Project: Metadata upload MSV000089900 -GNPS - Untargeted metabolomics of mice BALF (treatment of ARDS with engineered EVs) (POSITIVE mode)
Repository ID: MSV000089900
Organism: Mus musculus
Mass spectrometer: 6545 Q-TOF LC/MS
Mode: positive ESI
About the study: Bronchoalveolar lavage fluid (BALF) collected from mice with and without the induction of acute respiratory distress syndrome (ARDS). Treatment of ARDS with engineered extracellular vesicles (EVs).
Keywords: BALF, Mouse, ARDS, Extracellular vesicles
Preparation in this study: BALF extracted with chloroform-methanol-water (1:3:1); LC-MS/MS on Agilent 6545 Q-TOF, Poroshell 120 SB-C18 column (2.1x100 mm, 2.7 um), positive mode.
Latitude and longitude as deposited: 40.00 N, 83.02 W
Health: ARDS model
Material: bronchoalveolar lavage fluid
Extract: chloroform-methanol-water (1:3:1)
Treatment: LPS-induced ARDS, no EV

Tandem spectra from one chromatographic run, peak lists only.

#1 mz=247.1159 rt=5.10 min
82.9432 / 33, 84.9596 / 233, 90.0509 / 39, 100.9673 / 57, 124.9867 / 37, 136.9339 / 101, 152.8618 / 28, 170.9225 / 71, 174.8802 / 49, 178.8801 / 33, 178.9758 / 49, 182.9629 / 129, 186.9202 / 60, 196.8554 / 113, 196.8964 / 74, 196.9161 / 54, 196.9375 / 22, 196.9861 / 98, 197.0535 / 58, 208.9321 / 23, 211.0019 / 26, 214.8632 / 53, 214.9231 / 105, 215.0886 / 999, 228.8335 / 40, 230.1808 / 103, 243.3032 / 21, 247.1149 / 129

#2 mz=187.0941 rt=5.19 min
74.0596 / 508, 94.0650 / 105, 96.0805 / 323, 97.0721 / 126, 100.9555 / 99, 108.9695 / 121, 112.0747 / 65, 112.0990 / 532, 114.0920 / 628, 118.9179 / 145, 122.9539 / 93, 136.9321 / 999, 136.9870 / 71, 138.9764 / 104, 142.9676 / 45, 148.9539 / 34, 151.0752 / 173, 154.1258 / 109, 154.9748 / 230, 169.9416 / 107, 187.0926 / 925

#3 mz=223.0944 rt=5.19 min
60.9593 / 252, 84.9604 / 999, 114.9599 / 114, 116.9768 / 158, 125.0192 / 161, 127.0080 / 254, 133.0400 / 119, 137.9203 / 207, 144.9584 / 81, 146.9200 / 298, 154.9744 / 213, 154.9912 / 76, 158.9522 / 220, 159.9151 / 130, 161.0920 / 264, 162.9140 / 309, 169.0026 / 193, 172.9294 / 269, 176.9479 / 154, 177.9014 / 191, 178.1197 / 57, 187.9061 / 336, 190.8786 / 220, 190.9058 / 129, 190.9463 / 58, 190.9774 / 179, 195.9068 / 54, 223.0949 / 478

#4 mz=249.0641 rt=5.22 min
70.9798 / 127, 84.9622 / 109, 91.9791 / 64, 100.9950 / 45, 115.0075 / 808, 129.0143 / 360, 136.9327 / 173, 145.0082 / 77, 156.8885 / 121, 159.0330 / 814, 159.9877 / 52, 170.9353 / 78, 174.8743 / 179, 182.9358 / 144, 182.9805 / 49, 185.0265 / 203, 198.9295 / 380, 203.0571 / 999, 203.9077 / 61, 205.8504 / 53, 205.8765 / 54, 205.9146 / 31, 212.8690 / 107, 212.9480 / 388, 216.9382 / 104, 220.8882 / 176, 230.9503 / 73, 231.1862 / 72

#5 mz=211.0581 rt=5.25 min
74.9311 / 91, 84.9584 / 674, 96.9942 / 258, 98.0643 / 228, 115.0200 / 434, 120.9581 / 65, 126.1704 / 22, 128.9847 / 57, 132.8994 / 200, 134.9442 / 155, 134.9679 / 293, 151.0839 / 185, 151.1091 / 15, 164.9831 / 164, 173.0492 / 352, 173.1072 / 17, 174.9932 / 73, 175.8769 / 143, 175.9053 / 18, 178.8832 / 217, 178.9627 / 452, 185.8955 / 376, 185.9488 / 20, 192.9886 / 104, 211.0583 / 999

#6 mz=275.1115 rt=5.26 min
84.9596 / 172, 88.0728 / 40, 99.9370 / 72, 100.9921 / 54, 137.0810 / 116, 148.9890 / 75, 169.8279 / 43, 174.8718 / 36, 181.0699 / 49, 184.8279 / 41, 187.0546 / 45, 189.0473 / 40, 196.8580 / 44, 210.8269 / 49, 210.8822 / 74, 212.1672 / 111, 214.1562 / 37, 214.9129 / 64, 219.0340 / 63, 224.9118 / 330, 225.9391 / 61, 230.9076 / 39, 231.0833 / 219, 236.8549 / 132, 238.8847 / 44, 242.8172 / 42, 243.0795 / 84, 275.1095 / 999

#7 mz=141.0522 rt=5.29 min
56.9654 / 248, 58.9614 / 198, 63.9300 / 261, 64.9476 / 245, 68.9811 / 319, 74.9287 / 172, 76.9280 / 999, 76.9986 / 330, 78.0221 / 211, 79.0110 / 260, 80.9493 / 54, 84.9598 / 377, 86.9632 / 96, 90.8992 / 29, 90.9818 / 269, 97.0512 / 123, 107.0285 / 154, 108.9766 / 206, 122.9898 / 105

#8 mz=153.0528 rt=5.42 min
74.9973 / 49, 88.9067 / 112, 88.9543 / 435, 102.9430 / 237, 104.9595 / 199, 105.0077 / 201, 118.9187 / 108, 120.9544 / 999, 121.0119 / 30, 135.0185 / 53, 136.9305 / 108, 148.9585 / 193

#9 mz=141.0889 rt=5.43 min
56.9653 / 163, 71.0479 / 580, 71.0918 / 30, 74.9314 / 999, 74.9672 / 41, 76.9288 / 442, 77.0117 / 311, 79.0122 / 743, 82.9576 / 266, 83.9281 / 263, 90.9064 / 328, 95.0101 / 364, 107.9527 / 767, 109.0230 / 525, 118.9187 / 331, 120.9531 / 461, 122.9135 / 432, 122.9937 / 90

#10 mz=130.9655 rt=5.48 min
82.9562 / 33, 84.9600 / 999, 85.0271 / 40, 86.9740 / 64, 102.9703 / 49, 113.0563 / 22, 122.8707 / 23, 130.9661 / 370

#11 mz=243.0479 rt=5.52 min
84.9584 / 516, 88.9533 / 502, 88.9907 / 27, 138.9419 / 140, 149.9242 / 459, 156.0135 / 496, 166.9452 / 209, 166.9779 / 24, 167.0362 / 120, 170.0239 / 789, 170.0500 / 67, 170.0749 / 26, 170.1849 / 58, 178.8992 / 102, 178.9325 / 320, 181.9026 / 999, 181.9636 / 37, 192.9348 / 578, 192.9775 / 185, 197.0349 / 403, 197.1931 / 28, 198.1068 / 260, 199.0322 / 129, 199.0619 / 389, 206.9262 / 356, 210.9068 / 202, 224.9209 / 157, 225.0398 / 75

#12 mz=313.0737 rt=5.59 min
74.0951 / 23, 145.0170 / 78, 189.0441 / 190, 211.0954 / 36, 231.0527 / 24, 233.0705 / 403, 244.9269 / 32, 276.9394 / 24, 277.0970 / 999, 277.8653 / 20

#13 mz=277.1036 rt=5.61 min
56.9650 / 653, 80.9493 / 89, 83.0202 / 152, 84.9585 / 174, 100.9910 / 262, 124.9918 / 137, 145.0184 / 804, 150.9717 / 134, 162.9364 / 96, 169.0191 / 335, 175.0544 / 106, 181.0372 / 84, 189.0444 / 925, 194.9063 / 111, 195.0285 / 157, 197.0105 / 125, 197.9837 / 151, 198.9056 / 141, 218.8796 / 176, 220.8776 / 76, 226.9011 / 212, 232.1359 / 163, 233.0719 / 999, 240.8809 / 112, 240.9024 / 148, 244.9343 / 77, 258.8744 / 97, 277.1003 / 810

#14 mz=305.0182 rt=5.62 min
84.0781 / 34, 84.9948 / 68, 122.9723 / 24, 124.9876 / 45, 127.0070 / 41, 139.0005 / 24, 150.9698 / 686, 152.9469 / 61, 155.0001 / 103, 169.0174 / 208, 182.9523 / 20, 197.0124 / 999, 198.9139 / 61, 198.9872 / 82, 204.9083 / 60, 205.0317 / 37, 210.9162 / 29, 215.0223 / 79, 240.8853 / 63, 244.0480 / 64, 254.8925 / 58, 255.0919 / 36, 259.8638 / 21, 261.1307 / 94, 273.0939 / 66, 286.9255 / 28, 287.1277 / 927, 287.1927 / 21

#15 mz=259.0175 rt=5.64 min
84.9579 / 766, 106.9565 / 318, 122.9774 / 390, 124.9880 / 235, 139.0073 / 476, 139.0193 / 204, 140.9120 / 175, 150.9709 / 521, 154.9999 / 209, 164.9320 / 378, 164.9598 / 744, 169.0139 / 999, 176.8914 / 236, 176.9370 / 236, 178.1220 / 377, 194.8629 / 601, 194.9100 / 238, 194.9352 / 203, 197.8931 / 379, 198.8871 / 643, 198.9950 / 217, 204.9027 / 287, 209.0363 / 183, 212.8538 / 461, 222.9030 / 242, 222.9858 / 352, 240.8816 / 175, 240.9253 / 194

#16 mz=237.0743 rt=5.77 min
57.0676 / 103, 74.9284 / 241, 84.9579 / 339, 130.8856 / 179, 138.9348 / 390, 140.9227 / 118, 151.9143 / 169, 156.9401 / 53, 159.9285 / 222, 160.9167 / 95, 164.9421 / 361, 166.9330 / 138, 172.9338 / 244, 177.0495 / 102, 186.8303 / 194, 190.9411 / 519, 192.0532 / 274, 192.8878 / 362, 192.9518 / 34, 201.0159 / 235, 201.0527 / 31, 218.8793 / 379, 218.9100 / 94, 218.9358 / 999, 219.1518 / 240, 237.0714 / 615

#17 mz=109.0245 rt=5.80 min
74.9286 / 24, 76.9282 / 281, 79.0136 / 169, 79.1121 / 19, 90.9793 / 126, 92.9423 / 90, 99.9461 / 104, 107.0106 / 51, 109.0244 / 999

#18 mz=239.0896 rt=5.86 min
74.9329 / 553, 84.9610 / 868, 116.9319 / 553, 118.9846 / 340, 125.0238 / 533, 136.9317 / 231, 140.9251 / 583, 143.0420 / 999, 149.0201 / 226, 149.9827 / 179, 151.0729 / 410, 152.8821 / 233, 159.9158 / 268, 160.9385 / 960, 162.8911 / 257, 174.9552 / 202, 182.9714 / 181, 184.8612 / 241, 188.9104 / 559, 190.9415 / 219, 191.9092 / 409, 192.9635 / 499, 194.9391 / 176, 202.9566 / 236, 210.9603 / 243, 211.9750 / 251, 221.8837 / 455, 239.0881 / 812

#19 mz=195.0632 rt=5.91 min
58.0643 / 31, 74.9296 / 69, 84.9597 / 999, 89.0584 / 51, 98.9850 / 75, 105.0088 / 77, 116.9745 / 26, 119.0067 / 41, 120.9525 / 44, 121.0052 / 52, 130.9494 / 88, 133.0018 / 60, 134.9378 / 87, 136.0485 / 29, 145.0017 / 130, 147.0447 / 20, 148.9554 / 27, 150.9554 / 26, 156.9134 / 65, 162.9503 / 92, 176.9831 / 55, 195.0611 / 153

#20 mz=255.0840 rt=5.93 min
76.9275 / 196, 84.9602 / 993, 118.9170 / 316, 123.0455 / 360, 127.0232 / 124, 131.0478 / 155, 136.9294 / 121, 141.0847 / 202, 151.0308 / 263, 160.9156 / 167, 175.0390 / 216, 180.9580 / 218, 181.0818 / 215, 190.9051 / 127, 190.9627 / 181, 194.8676 / 139, 196.9211 / 289, 197.0426 / 222, 204.8925 / 280, 204.9788 / 221, 208.9308 / 397, 209.0810 / 999, 215.8998 / 286, 222.9215 / 223, 224.8892 / 248, 224.9078 / 393, 237.8724 / 163, 255.0832 / 190

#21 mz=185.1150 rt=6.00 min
74.9310 / 89, 86.9542 / 79, 88.9611 / 161, 97.0984 / 131, 98.0974 / 180, 104.9600 / 200, 106.9760 / 199, 110.9734 / 152, 116.9956 / 77, 118.9165 / 222, 120.9521 / 59, 121.0044 / 238, 122.9682 / 760, 135.0227 / 251, 136.9380 / 164, 136.9837 / 999, 137.0361 / 175, 139.0079 / 167, 148.9602 / 217, 152.9050 / 200, 152.9777 / 395, 153.0001 / 214, 153.1033 / 214, 153.1224 / 55, 157.9081 / 59, 166.9933 / 248, 167.0678 / 87, 185.1126 / 230

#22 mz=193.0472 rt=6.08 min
56.9633 / 181, 58.0657 / 115, 74.9311 / 31, 84.9595 / 999, 87.0149 / 72, 88.9520 / 247, 103.0166 / 68, 103.9251 / 78, 111.0056 / 77, 112.9870 / 118, 114.9887 / 26, 129.0204 / 214, 131.0054 / 27, 136.9542 / 58, 142.9485 / 340, 147.0638 / 25, 148.0468 / 66, 148.8789 / 23, 156.9707 / 104, 160.9404 / 63, 160.9820 / 62, 174.9758 / 147, 190.8522 / 44

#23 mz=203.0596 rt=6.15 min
56.9644 / 73, 58.0661 / 39, 77.0370 / 71, 84.9586 / 284, 99.0437 / 63, 100.9920 / 53, 104.9585 / 30, 122.9677 / 135, 127.0061 / 41, 128.9861 / 97, 129.0194 / 35, 131.0154 / 57, 134.9420 / 101, 136.9841 / 154, 138.9639 / 69, 150.8743 / 31, 152.9485 / 44, 152.9800 / 999, 157.0524 / 51, 159.0072 / 97, 163.9250 / 51, 166.9946 / 307, 170.9862 / 73, 171.0142 / 45, 184.9617 / 112, 184.9933 / 62, 185.0322 / 78, 203.0564 / 85

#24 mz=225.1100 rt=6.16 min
75.0385 / 46, 76.9246 / 187, 84.9597 / 948, 117.0587 / 67, 130.9898 / 215, 144.9576 / 410, 146.9281 / 47, 146.9610 / 275, 148.9511 / 45, 156.9490 / 164, 160.9372 / 212, 161.9345 / 169, 164.1430 / 68, 174.9626 / 180, 179.0109 / 169, 179.0621 / 290, 179.9027 / 122, 180.8941 / 108, 183.9344 / 481, 183.9968 / 30, 188.9417 / 144, 189.9352 / 215, 192.9428 / 513, 193.9286 / 292, 194.8834 / 143, 197.9220 / 548, 206.9846 / 223, 225.1095 / 999

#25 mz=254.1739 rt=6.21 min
84.9585 / 210, 86.9663 / 133, 126.0242 / 106, 136.0734 / 888, 137.0244 / 124, 141.0901 / 999, 142.0689 / 138, 145.0168 / 261, 160.0298 / 54, 160.9141 / 243, 163.9287 / 32, 164.0995 / 69, 173.0174 / 53, 186.8286 / 44, 189.8568 / 181, 189.9076 / 80, 190.9048 / 89, 192.9427 / 34, 195.8829 / 185, 200.9303 / 69, 202.8499 / 37, 204.8902 / 523, 216.8840 / 35, 216.9360 / 149, 218.9359 / 33, 227.8692 / 46, 236.8813 / 124, 236.9298 / 81

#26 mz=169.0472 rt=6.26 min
56.9627 / 46, 76.9295 / 129, 78.9617 / 87, 90.0243 / 85, 90.9504 / 68, 101.0059 / 134, 103.0218 / 86, 104.9920 / 44, 106.9436 / 43, 108.9693 / 51, 118.9220 / 635, 119.0100 / 190, 119.1433 / 25, 121.0134 / 98, 122.9475 / 63, 133.0218 / 70, 134.9423 / 36, 136.9313 / 999, 137.0198 / 39, 140.9556 / 49, 141.9534 / 137

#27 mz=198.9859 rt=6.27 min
76.9260 / 128, 82.0647 / 162, 84.9602 / 360, 102.9428 / 50, 105.0090 / 83, 118.9233 / 69, 120.9543 / 470, 124.9633 / 76, 127.1345 / 58, 134.8925 / 111, 134.9815 / 77, 136.9832 / 193, 146.9265 / 173, 148.9578 / 133, 150.9651 / 258, 150.9986 / 120, 152.0393 / 141, 153.0417 / 182, 154.9178 / 66, 166.9355 / 121, 166.9602 / 999, 167.0320 / 60, 168.9654 / 96, 180.9178 / 91, 180.9721 / 132, 184.9580 / 111, 190.1330 / 85, 198.9857 / 49

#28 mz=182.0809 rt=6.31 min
72.9119 / 9, 118.9169 / 47, 134.9413 / 78, 136.9321 / 206, 136.9662 / 7, 140.9481 / 36, 147.9089 / 48, 150.0387 / 60, 150.9439 / 14, 156.9979 / 163, 157.0269 / 26, 157.0661 / 7, 157.9214 / 111, 157.9471 / 18, 163.9351 / 67, 164.0113 / 80, 164.0533 / 82, 165.2003 / 23, 166.0236 / 139, 173.0130 / 90, 182.0789 / 999

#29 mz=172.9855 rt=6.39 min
108.9558 / 98, 124.9646 / 77, 126.0505 / 178, 126.1073 / 7, 140.9216 / 117, 140.9566 / 65, 140.9807 / 53, 141.0058 / 124, 141.0510 / 62, 141.0596 / 28, 141.9331 / 46, 154.9393 / 94, 154.9736 / 188, 155.0709 / 42, 157.0014 / 273, 157.0479 / 8, 163.8931 / 88, 163.9249 / 15, 172.9859 / 999

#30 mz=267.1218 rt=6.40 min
136.9336 / 337, 159.0077 / 158, 161.0985 / 60, 170.9355 / 52, 174.8736 / 34, 179.1038 / 353, 189.9412 / 71, 190.9442 / 138, 192.8883 / 26, 196.8991 / 97, 198.8461 / 107, 198.8749 / 107, 203.1034 / 145, 205.8707 / 63, 209.0785 / 752, 215.0536 / 161, 216.9398 / 86, 216.9605 / 36, 220.8839 / 212, 220.9509 / 78, 221.1132 / 232, 234.8648 / 310, 234.9528 / 47, 249.1144 / 58, 267.1190 / 999

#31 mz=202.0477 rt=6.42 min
78.9208 / 999, 84.9561 / 514, 84.9683 / 152, 122.9683 / 364, 138.9280 / 109, 142.9572 / 724, 178.8862 / 419, 193.8016 / 112, 202.0448 / 649

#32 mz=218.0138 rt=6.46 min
115.9592 / 196, 116.9230 / 250, 125.0082 / 42, 128.9647 / 58, 139.9847 / 101, 144.0152 / 199, 144.0764 / 27, 145.0814 / 50, 147.0129 / 48, 152.9582 / 73, 153.9725 / 140, 157.8940 / 28, 172.0347 / 33, 174.0240 / 999, 174.1208 / 31, 181.9707 / 23, 182.0063 / 130, 182.0931 / 54, 183.9169 / 86, 198.8834 / 77, 199.9989 / 33, 200.9630 / 56, 218.0162 / 36

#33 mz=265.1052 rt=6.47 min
84.9596 / 847, 98.0208 / 134, 103.0521 / 387, 111.0042 / 108, 119.0038 / 445, 124.9913 / 900, 136.9258 / 189, 142.9063 / 158, 147.0438 / 248, 158.8775 / 544, 158.9885 / 271, 163.0039 / 350, 172.9329 / 219, 174.9507 / 378, 177.0864 / 99, 184.9495 / 223, 200.8023 / 144, 204.8936 / 290, 214.8859 / 586, 214.9035 / 444, 214.9269 / 253, 228.8269 / 673, 228.9193 / 267, 229.1969 / 595, 246.8868 / 182, 247.0213 / 427, 247.9546 / 178, 265.1044 / 999

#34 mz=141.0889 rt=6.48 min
76.9268 / 817, 79.0117 / 999, 79.0379 / 88, 109.0212 / 868, 122.9442 / 200, 123.0285 / 304, 132.9952 / 472, 141.0890 / 316

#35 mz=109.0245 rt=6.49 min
59.0047 / 87, 59.0410 / 5, 69.9917 / 18, 76.9287 / 182, 76.9955 / 51, 79.0111 / 153, 79.0434 / 6, 79.0559 / 19, 81.0688 / 51, 90.9776 / 94, 92.0660 / 10, 95.0073 / 27, 107.0066 / 123, 109.0247 / 999

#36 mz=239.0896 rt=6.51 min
84.9609 / 379, 102.9848 / 14, 118.9166 / 74, 118.9866 / 250, 125.0186 / 511, 132.8864 / 271, 137.0597 / 200, 161.0422 / 25, 162.8940 / 92, 174.9526 / 408, 176.9431 / 69, 179.0157 / 87, 186.8992 / 297, 186.9542 / 21, 188.8777 / 171, 188.9390 / 33, 189.9890 / 77, 192.8787 / 66, 192.9417 / 244, 192.9753 / 25, 193.0135 / 16, 206.7939 / 50, 206.8854 / 70, 206.9057 / 61, 210.9661 / 84, 239.0910 / 999

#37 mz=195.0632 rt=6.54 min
56.9627 / 27, 81.9591 / 52, 82.0741 / 62, 82.9610 / 54, 84.9594 / 999, 98.9845 / 35, 103.0056 / 67, 116.9309 / 30, 118.9459 / 56, 122.9681 / 88, 130.9654 / 101, 133.0029 / 53, 135.0458 / 72, 140.8357 / 29, 142.9499 / 62, 144.9385 / 98, 147.0210 / 40, 148.9585 / 117, 150.8686 / 162, 153.1374 / 99, 158.8964 / 56, 176.9550 / 78, 195.0620 / 77

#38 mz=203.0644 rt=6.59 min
58.9593 / 108, 82.9414 / 111, 84.9601 / 909, 97.0254 / 219, 97.0638 / 306, 100.9917 / 115, 101.0553 / 115, 106.9764 / 326, 112.9889 / 117, 115.0342 / 199, 115.0751 / 267, 122.9693 / 315, 124.9518 / 183, 125.0156 / 120, 128.9536 / 136, 134.9104 / 92, 134.9410 / 356, 136.9842 / 216, 138.9305 / 310, 138.9627 / 417, 144.1399 / 241, 152.9388 / 137, 152.9786 / 999, 159.0812 / 203, 166.9933 / 337, 170.9911 / 193, 174.9656 / 93, 185.0008 / 360

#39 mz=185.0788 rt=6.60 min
56.9609 / 58, 80.9479 / 78, 85.0274 / 105, 87.9586 / 203, 88.0029 / 105, 97.0663 / 76, 105.0097 / 204, 109.0475 / 169, 111.0626 / 67, 120.9530 / 333, 121.0036 / 179, 122.9691 / 385, 123.0134 / 129, 134.9413 / 371, 134.9689 / 75, 135.0204 / 112, 136.9849 / 999, 139.1095 / 134, 143.0398 / 127, 148.9583 / 143, 152.9032 / 149, 152.9784 / 187, 154.9844 / 119, 156.8884 / 121, 166.9315 / 60, 166.9953 / 450, 167.1058 / 127, 185.0797 / 107

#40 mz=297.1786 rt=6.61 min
82.9469 / 44, 109.0642 / 43, 111.0029 / 60, 125.0231 / 145, 144.9786 / 64, 145.0976 / 48, 166.9927 / 39, 191.0678 / 68, 193.0623 / 52, 197.8916 / 40, 209.0779 / 59, 227.1366 / 56, 232.9737 / 41, 235.9090 / 61, 237.1149 / 50, 243.8515 / 41, 246.8996 / 61, 246.9658 / 38, 250.9088 / 62, 265.1188 / 103, 265.1526 / 999, 265.1867 / 147, 266.1581 / 84, 278.9172 / 73, 279.1230 / 125, 279.2667 / 46, 288.8906 / 66, 297.1810 / 93

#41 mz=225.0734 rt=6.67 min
61.0111 / 291, 73.0818 / 77, 84.9610 / 999, 95.0842 / 124, 98.9728 / 274, 127.0315 / 465, 129.0199 / 391, 131.9781 / 371, 138.9196 / 415, 144.9499 / 253, 146.9644 / 149, 160.9373 / 297, 169.0298 / 301, 178.9041 / 183, 178.9504 / 103, 181.2262 / 116, 188.9365 / 271, 189.0408 / 458, 192.9373 / 571, 192.9760 / 102, 193.9613 / 205, 194.0048 / 67, 204.9025 / 393, 204.9315 / 41, 206.8968 / 248, 207.0888 / 159

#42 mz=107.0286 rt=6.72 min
59.0081 / 651, 74.9306 / 999, 74.9612 / 27, 75.0014 / 723, 77.0150 / 32, 84.9589 / 41, 85.0120 / 86, 88.9528 / 78, 88.9644 / 95, 89.0148 / 89

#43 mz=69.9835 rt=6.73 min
50.0103 / 999, 67.1913 / 205

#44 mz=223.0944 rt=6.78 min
74.9314 / 162, 84.9596 / 220, 100.0753 / 187, 101.0416 / 258, 104.9574 / 280, 108.0468 / 396, 108.0752 / 68, 112.9566 / 476, 139.0169 / 52, 154.9479 / 419, 157.0291 / 162, 160.9749 / 98, 160.9883 / 147, 166.0611 / 402, 172.8506 / 86, 172.9546 / 214, 178.8667 / 66, 181.9004 / 91, 181.9183 / 191, 187.0193 / 157, 188.0115 / 181, 190.8216 / 179, 190.9785 / 290, 191.0491 / 101, 204.9756 / 172, 204.9963 / 42, 205.1336 / 249, 223.0940 / 999

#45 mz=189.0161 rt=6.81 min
76.9289 / 151, 84.9600 / 999, 85.0094 / 31, 105.0686 / 172, 114.0090 / 218, 114.9158 / 210, 115.0152 / 64, 122.9639 / 267, 126.0160 / 171, 126.0292 / 50, 127.0062 / 140, 127.0194 / 25, 129.0138 / 323, 138.9277 / 149, 138.9788 / 63, 140.9297 / 94, 143.0009 / 100, 152.9776 / 227, 155.9165 / 142, 156.8966 / 132, 170.9433 / 98, 180.9111 / 79

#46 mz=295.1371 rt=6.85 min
114.9205 / 60, 120.0799 / 544, 123.0641 / 60, 126.9683 / 53, 130.0466 / 63, 135.9435 / 60, 162.0405 / 999, 166.0854 / 203, 175.0859 / 82, 198.9797 / 53, 199.9453 / 53, 212.9415 / 53, 224.9115 / 79, 226.9086 / 64, 226.9635 / 83, 228.9072 / 91, 230.9555 / 87, 230.9805 / 74, 231.9757 / 141, 235.0271 / 85, 237.1113 / 72, 244.8760 / 85, 244.9164 / 110, 258.8837 / 110, 258.9122 / 59, 259.0199 / 71, 276.8859 / 62, 278.0979 / 89

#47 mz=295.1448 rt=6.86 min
85.9667 / 37, 111.0082 / 62, 111.0800 / 42, 162.0412 / 999, 166.0853 / 56, 174.1456 / 37, 178.9996 / 49, 186.9932 / 24, 199.8838 / 22, 200.9630 / 40, 203.1771 / 40, 207.0994 / 107, 210.9442 / 29, 219.8987 / 31, 226.8971 / 28, 230.9554 / 46, 232.0984 / 37, 232.9135 / 31, 233.1134 / 23, 245.9936 / 54, 248.9099 / 26, 258.9191 / 30

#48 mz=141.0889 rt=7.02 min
76.9278 / 999, 76.9947 / 317, 78.9823 / 410, 80.9554 / 225, 82.9627 / 33, 90.8856 / 28, 90.9786 / 171, 95.0067 / 463, 96.9307 / 109, 108.9748 / 64, 109.0209 / 255, 113.0945 / 105, 113.9902 / 183, 116.9338 / 348, 122.9166 / 181

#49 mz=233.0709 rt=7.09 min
70.9801 / 738, 74.9299 / 76, 84.9601 / 282, 86.9551 / 130, 96.9952 / 224, 99.0129 / 140, 109.0983 / 78, 112.9925 / 160, 118.9185 / 115, 125.0262 / 142, 129.0226 / 465, 131.0878 / 138, 136.9301 / 139, 140.9135 / 81, 143.0346 / 112, 158.9845 / 162, 162.0309 / 119, 165.0377 / 188, 167.9612 / 115, 169.0166 / 135, 185.0505 / 186, 187.0638 / 999, 188.0619 / 94, 196.9521 / 106, 200.9386 / 75, 204.8850 / 106, 215.1175 / 128, 233.0694 / 248

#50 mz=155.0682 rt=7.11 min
58.9543 / 84, 76.9978 / 234, 84.9601 / 207, 90.9033 / 640, 90.9310 / 24, 90.9790 / 152, 91.0559 / 29, 92.9956 / 151, 95.0095 / 999, 104.9380 / 77, 106.9545 / 69, 107.0437 / 242, 118.9176 / 199, 119.0128 / 58, 120.9414 / 228, 122.9291 / 336, 123.0023 / 438, 136.9314 / 167, 137.0042 / 103, 137.0165 / 149, 140.9586 / 83

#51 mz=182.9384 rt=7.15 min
84.9589 / 121, 102.9390 / 50, 124.9671 / 52, 136.9306 / 639, 136.9623 / 26, 139.0584 / 29, 146.9124 / 62, 146.9565 / 45, 150.9902 / 197, 151.0364 / 148, 151.0750 / 15, 164.9268 / 102, 165.0099 / 148, 165.0309 / 109, 165.0484 / 276, 165.0885 / 83, 175.0701 / 16, 182.9358 / 999
